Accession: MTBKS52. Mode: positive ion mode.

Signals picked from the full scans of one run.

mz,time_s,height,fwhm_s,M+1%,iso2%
147.120,454,4.3e1,6,-,-
613.305,455,6.1e1,4,-,-
165.127,455,5.6e1,7,16,-
323.090,455,3.9e1,4,-,-
285.074,455,1.8e1,3,-,-
169.978,455,1.6e1,14,-,-
165.131,455,5.6e1,6,-,-
186.964,455,3.0e1,4,-,-
169.983,455,1.7e1,4,-,-
737.378,455,1.5e1,5,-,-
141.960,456,3.9e1,6,-,-
139.994,456,1.4e1,5,-,-
525.146,456,1.9e1,8,32,-
107.084,456,1.6e1,6,-,-
713.399,457,2.9e1,7,-,-
268.071,457,1.7e1,3,-,-
401.211,457,1.5e1,3,-,-
253.076,457,2.0e1,5,-,-
107.087,457,1.4e1,10,-,-
213.152,458,6.1e1,7,-,-
362.288,458,4.2e1,4,-,-
135.118,458,4.2e1,14,-,-
376.306,458,3.8e1,7,-,-
625.471,458,3.5e1,6,-,-
426.180,458,3.4e1,6,-,-
721.409,458,3.3e1,3,-,-
386.166,458,3.2e1,8,-,-
736.387,458,3.0e1,6,-,-
696.388,458,2.9e1,4,-,-
171.106,458,2.1e1,4,-,-
383.175,458,1.8e1,6,-,-
779.319,458,1.6e1,3,-,-
159.120,458,6.2e1,8,20,-
685.456,458,5.8e1,4,-,-
489.356,458,5.7e1,2,-,-
267.066,458,5.5e1,4,-,-
135.121,458,5.4e1,7,-,-
712.401,458,5.2e1,6,-,-
348.276,458,4.5e1,4,-,-
1097.553,458,4.3e1,4,-,-
1098.571,458,4.1e1,2,-,-
607.459,458,4.0e1,4,-,-
167.147,458,3.5e1,5,-,-
596.302,458,3.3e1,7,-,-
699.428,458,2.9e1,5,-,-
710.400,458,2.7e1,3,-,-
151.112,458,2.2e1,7,-,-
125.098,458,2.0e1,4,-,-
1101.572,458,2.0e1,3,-,-
150.139,458,1.9e1,6,-,-
389.167,459,4.1e1,2,-,-
388.171,459,2.7e1,5,-,-
481.318,459,2.6e1,3,-,-
601.328,460,3.8e1,3,-,-
239.071,460,2.1e1,4,-,-
186.958,461,3.2e1,10,-,-
467.280,461,1.9e1,6,-,-
147.119,461,1.9e1,2,-,-
600.313,461,1.7e1,4,-,-
268.077,462,2.8e1,5,-,-
749.299,464,3.9e1,5,-,-
480.235,464,3.9e1,6,-,-
215.169,464,2.1e1,5,-,-
139.988,464,1.4e1,8,-,-
119.086,464,5.8e1,6,-,-
453.272,464,5.0e1,6,-,-
487.241,464,4.9e1,5,-,-
467.274,464,3.1e1,5,23,-
227.132,464,2.8e1,3,-,-
752.325,464,2.3e1,3,-,-
504.223,464,2.2e1,5,41,-
599.315,464,1.9e1,3,-,-
111.985,464,1.9e1,10,-,-
452.221,465,5.0e1,5,-,-
105.072,465,2.5e1,8,-,-
536.159,465,2.0e1,3,-,-
740.358,465,1.7e1,4,-,-
277.088,465,1.6e1,2,-,-
133.102,465,4.1e1,4,-,-
121.104,465,2.6e1,12,-,-
239.073,465,2.2e1,3,-,-
114.969,467,1.3e1,2,-,-
169.982,467,1.7e1,5,-,-
100.509,468,1.4e1,8,-,-
186.964,469,4.7e1,4,-,-
143.956,469,1.4e1,2,-,-
159.967,470,1.6e1,6,-,-
141.962,470,4.7e1,12,-,-
111.521,470,1.4e1,6,-,-
100.509,470,1.4e1,8,-,-
111.519,471,1.8e1,3,-,-
115.965,471,1.9e1,5,-,-
141.960,473,5.0e1,8,-,-
680.283,474,2.0e1,4,-,-
637.234,474,1.5e1,5,-,-
169.978,475,2.2e1,11,-,-
241.890,475,1.9e1,11,-,-
171.998,476,1.6e1,6,-,-
569.326,476,1.4e1,5,-,-
680.271,477,2.8e1,4,-,-
249.058,477,1.4e1,5,-,-
111.987,477,2.8e1,12,-,-
531.300,478,5.4e1,5,42,-
283.240,478,4.2e1,6,-,-
641.254,478,2.1e1,4,-,-
487.287,479,2.2e1,3,-,-
531.293,480,6.3e1,2,-,-
513.297,480,3.7e1,5,-,-
605.286,480,2.3e1,6,-,-
640.245,480,2.2e1,6,-,-
169.984,480,2.0e1,5,-,-
529.277,480,1.7e1,6,-,-
485.292,481,2.5e1,5,-,-
511.267,481,1.6e1,4,-,-
159.966,481,1.4e1,5,-,-
299.237,481,3.5e1,4,-,-
141.963,482,4.6e1,7,-,-
467.274,482,1.6e1,6,-,-
112.961,482,1.5e1,14,-,-
557.166,483,1.3e1,4,-,-
141.961,485,5.3e1,21,-,-
186.958,486,5.1e1,12,-,-
154.993,486,2.5e1,15,-,-
139.990,487,2.0e1,17,-,-
557.161,488,2.1e1,4,-,-
445.275,488,1.5e1,5,-,-
184.985,489,1.4e1,6,-,-
111.518,489,1.4e1,4,-,-
169.981,490,2.0e1,12,-,-
145.933,490,1.6e1,4,-,-
115.967,491,2.0e1,18,-,-
182.989,491,1.4e1,5,-,-
159.971,491,1.7e1,8,-,-
186.962,492,4.3e1,8,-,-
149.026,492,2.4e1,6,-,-
154.988,495,2.5e1,7,-,-
112.016,495,4.0e1,32,13,-
100.508,496,1.9e1,9,-,-
128.953,497,6.1e1,70,-,-
139.987,497,2.1e1,7,-,-
115.966,499,2.3e1,12,-,-
186.958,499,5.3e1,4,-,-
158.002,499,1.4e1,4,-,-
159.967,500,1.3e1,10,-,-
241.887,501,2.0e1,13,-,-
445.270,501,1.8e1,3,-,-
171.993,502,1.6e1,4,-,-
184.986,502,1.6e1,6,-,-
141.965,503,4.7e1,4,-,-
186.960,504,5.5e1,19,-,-
139.989,506,1.7e1,4,-,-
128.955,506,5.5e1,7,-,-
141.962,508,4.9e1,16,-,-
111.521,509,1.5e1,7,-,-
184.985,510,1.7e1,5,-,-
445.277,511,2.0e1,2,-,-
112.959,511,1.4e1,7,-,-
115.969,512,1.9e1,4,-,-
143.960,513,1.4e1,4,-,-
265.110,513,4.7e1,8,-,-
265.106,514,4.7e1,10,-,-
115.965,515,2.3e1,3,-,-
139.989,518,2.6e1,3,-,-
114.971,518,1.7e1,4,-,-
143.957,520,1.7e1,7,-,-
112.964,521,1.9e1,5,-,-
111.984,522,2.3e1,11,-,-
171.994,522,1.6e1,4,-,-
182.986,523,2.0e1,5,-,-
265.107,524,4.8e1,6,-,-
100.508,524,2.4e1,16,-,-
159.969,524,1.7e1,7,-,-
169.981,525,1.6e1,5,-,-
186.957,525,4.4e1,9,-,-
337.279,526,1.6e1,7,-,-
139.991,527,2.1e1,11,-,-
115.966,528,2.7e1,15,-,-
114.970,529,1.4e1,3,-,-
241.887,529,1.4e1,3,-,-
111.986,530,2.1e1,4,-,-
467.279,530,1.6e1,4,-,-
169.978,532,2.4e1,13,-,-
449.267,532,1.5e1,9,-,-
100.510,532,1.5e1,7,-,-
258.895,532,1.4e1,7,-,-
115.966,533,2.2e1,14,-,-
184.991,533,1.5e1,6,-,-
288.296,533,1.4e1,9,-,-
337.274,535,1.9e1,6,-,-
111.983,535,2.5e1,19,-,-
169.981,535,1.7e1,4,-,-
186.958,536,3.8e1,15,-,-
154.990,536,2.4e1,4,-,-
143.964,537,1.9e1,8,-,-
111.520,537,2.5e1,8,-,-
141.961,538,6.2e1,39,-,-
112.956,539,1.4e1,4,-,-
171.998,540,1.5e1,8,-,-
445.270,541,2.4e1,4,-,-
139.990,541,2.4e1,10,-,-
